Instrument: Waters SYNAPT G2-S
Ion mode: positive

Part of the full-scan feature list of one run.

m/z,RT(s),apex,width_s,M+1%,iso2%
121.076,640,2.8e2,84,-,-
553.221,640,1.7e2,24,-,-
638.214,645,2.2e3,13,58,-
138.103,645,1.3e3,236,-,-
553.378,645,1.0e3,24,-,-
185.115,645,8.4e2,176,-,-
274.170,645,4.5e2,124,-,-
240.003,645,3.9e2,140,-,-
274.097,645,3.6e2,95,-,-
400.216,645,3.4e2,99,-,-
429.317,645,3.1e2,28,-,-
190.109,645,2.9e2,36,-,-
672.767,645,2.4e2,28,-,-
361.146,648,1.6e3,188,-,-
318.124,648,4.9e2,180,-,-
802.794,648,4.8e2,24,-,-
734.816,648,4.7e2,23,-,-
536.168,648,2.5e2,33,-,-
421.318,648,2.2e2,33,-,-
168.139,648,2.0e2,33,-,-
808.741,648,1.9e2,40,-,-
573.224,648,1.9e2,33,-,-
338.342,653,1.0e3,15,-,-
179.117,653,5.4e2,64,-,-
766.752,653,3.5e2,100,-,-
126.086,653,3.4e2,40,-,-
818.761,653,3.1e2,48,-,-
190.100,653,3.1e2,48,-,-
305.101,653,2.9e2,28,-,-
126.067,653,2.9e2,52,-,-
141.103,653,2.8e2,84,-,-
204.113,653,2.5e2,36,-,-
207.149,653,1.9e2,24,-,-
471.235,653,1.9e2,28,-,-
139.123,656,6.7e2,43,-,-
381.109,656,6.2e2,183,-,-
218.108,656,5.6e2,41,-,-
104.071,656,4.0e2,136,-,-
216.124,656,3.4e2,64,-,-
181.116,656,3.2e2,20,-,-
383.320,656,3.0e2,24,-,-
289.156,656,2.8e2,76,-,-
262.179,656,2.0e2,31,-,-
192.138,656,2.0e2,48,-,-
407.133,656,2.0e2,41,-,-
150.103,660,1.0e3,173,-,-
163.098,660,9.1e2,157,-,-
108.081,660,5.5e2,92,-,-
245.137,660,4.8e2,148,-,-
134.096,660,3.7e2,168,-,-
468.805,660,3.7e2,48,-,-
421.232,660,3.0e2,92,-,-
259.152,660,2.4e2,99,-,-
558.090,660,2.4e2,33,-,-
257.136,664,1.3e3,105,-,-
179.130,664,4.5e2,60,-,-
249.047,664,4.0e2,71,-,-
188.119,664,3.5e2,107,-,-
504.846,664,3.2e2,80,-,-
487.211,664,2.6e2,24,-,-
294.937,664,2.4e2,23,-,-
250.179,664,1.9e2,20,-,-
465.172,668,5.5e2,112,-,-
347.132,668,5.0e2,28,-,-
164.107,668,3.5e2,87,-,-
718.833,668,3.3e2,92,-,-
604.782,668,3.0e2,48,-,-
181.110,668,3.0e2,28,-,-
766.763,668,2.6e2,48,-,-
255.157,668,2.1e2,31,-,-
817.668,668,2.0e2,52,-,-
634.871,668,2.0e2,52,-,-
190.097,672,4.1e2,103,-,-
370.868,672,3.4e2,100,-,-
350.259,672,3.3e2,20,-,-
218.128,672,2.4e2,87,-,-
379.904,672,1.8e2,44,-,-
289.069,676,7.6e2,71,-,-
666.820,676,6.2e2,84,-,-
259.115,676,4.3e2,51,-,-
175.134,676,4.2e2,31,-,-
818.767,676,3.8e2,131,-,-
471.286,676,3.5e2,16,-,-
373.221,676,3.3e2,69,-,-
162.113,676,3.1e2,56,-,-
251.046,676,3.0e2,48,-,-
181.096,676,2.8e2,56,-,-
189.139,676,2.7e2,72,-,-
740.761,676,2.3e2,52,-,-
255.058,676,1.8e2,31,-,-
163.123,681,5.1e2,48,-,-
135.092,681,4.7e2,160,-,-
396.871,681,4.5e2,124,-,-
155.155,681,4.1e2,168,-,-
343.172,681,3.5e2,95,-,-
206.129,681,3.3e2,147,-,-
588.806,681,3.3e2,48,-,-
378.124,681,2.8e2,33,-,-
259.079,681,2.6e2,36,-,-
342.859,684,5.0e2,72,-,-
698.764,684,4.9e2,39,-,-
612.180,684,4.2e2,52,-,-
582.867,684,3.7e2,28,-,-
138.091,684,2.6e2,39,-,-
143.960,684,2.5e2,131,-,-
178.159,684,2.2e2,51,-,-
328.884,684,2.0e2,31,-,-
261.113,687,5.2e2,36,-,-
685.202,687,3.0e2,28,-,-
286.952,687,2.9e2,64,-,-
114.092,687,2.5e2,48,-,-
294.941,687,2.2e2,39,-,-
845.686,687,2.0e2,56,-,-
121.040,687,1.9e2,56,-,-
219.125,687,1.8e2,39,-,-
485.303,692,4.5e2,24,-,-
362.150,692,3.2e2,80,-,-
509.197,692,3.1e2,72,-,-
448.888,692,2.3e2,64,-,-
779.145,696,8.0e2,24,71,80
243.118,696,5.4e2,28,-,-
402.357,696,3.6e2,115,-,-
438.856,696,3.4e2,56,-,-
174.083,696,3.0e2,56,-,-
172.153,696,2.7e2,39,-,-
444.241,696,2.5e2,71,-,-
104.960,696,2.2e2,20,-,-
417.114,696,2.2e2,72,-,-
758.219,700,9.9e2,20,66,-
124.924,700,5.7e2,28,-,-
465.174,700,4.4e2,43,-,-
204.149,700,3.2e2,87,-,-
338.284,700,2.3e2,49,-,-
209.139,700,2.1e2,36,-,-
153.140,700,2.0e2,56,-,-
357.147,704,9.1e2,41,-,-
166.134,704,3.5e2,36,-,-
199.097,704,2.7e2,28,-,-
595.235,704,2.7e2,31,-,-
121.039,704,2.5e2,31,-,-
588.809,704,2.2e2,23,-,-
243.085,704,2.0e2,39,-,-
393.298,704,2.0e2,36,-,-
179.064,708,1.5e3,163,-,-
192.113,708,4.3e2,163,-,-
193.133,708,4.0e2,119,-,-
718.841,708,3.0e2,41,-,-
166.952,708,2.5e2,23,-,-
152.022,708,2.2e2,33,-,-
259.094,708,2.0e2,44,-,-
333.094,712,1.3e3,199,-,-
152.119,712,8.0e2,112,-,-
194.130,712,4.5e2,120,-,-
287.146,712,2.8e2,48,-,-
162.128,712,1.9e2,28,-,-
373.121,715,8.8e2,48,-,-
376.217,715,6.3e2,52,-,-
355.151,715,5.6e2,16,-,-
389.095,715,3.8e2,59,-,-
167.080,715,3.4e2,87,-,-
787.584,715,3.1e2,36,-,-
684.204,715,2.8e2,31,-,-
565.234,715,2.7e2,51,-,-
387.098,715,2.5e2,16,-,-
359.203,715,2.4e2,33,-,-
686.198,715,2.0e2,28,-,-
191.031,715,1.8e2,48,-,-
371.127,720,4.9e2,28,-,-
802.803,720,3.4e2,69,-,-
140.069,720,3.1e2,39,-,-
329.194,720,2.6e2,79,-,-
350.258,720,1.9e2,24,-,-
302.924,720,1.6e2,28,-,-
158.098,723,6.8e2,28,-,-
136.087,723,6.7e2,244,-,-
233.081,723,6.5e2,36,-,-
103.076,723,5.4e2,124,-,-
167.118,723,4.1e2,128,-,-
498.900,723,2.9e2,48,-,-
824.709,723,2.2e2,44,-,-
181.096,723,2.2e2,28,-,-
184.111,723,1.9e2,64,-,-
352.100,728,4.2e2,48,-,-
488.270,728,3.2e2,16,-,-
305.157,728,3.0e2,44,-,-
121.076,728,2.7e2,64,-,-
228.232,728,2.3e2,48,-,-
734.808,732,5.2e2,92,-,-
157.084,732,3.9e2,56,-,-
353.211,732,3.2e2,39,-,-
719.523,732,2.9e2,36,-,-
138.091,732,2.6e2,16,-,-
186.103,732,1.8e2,59,-,-
614.816,736,6.3e2,44,-,-
761.573,736,4.5e2,28,61,-
317.049,736,3.4e2,72,-,-
221.163,736,3.1e2,48,-,-
368.423,736,2.8e2,51,-,-
249.050,736,2.5e2,39,-,-
401.144,736,2.2e2,31,-,-
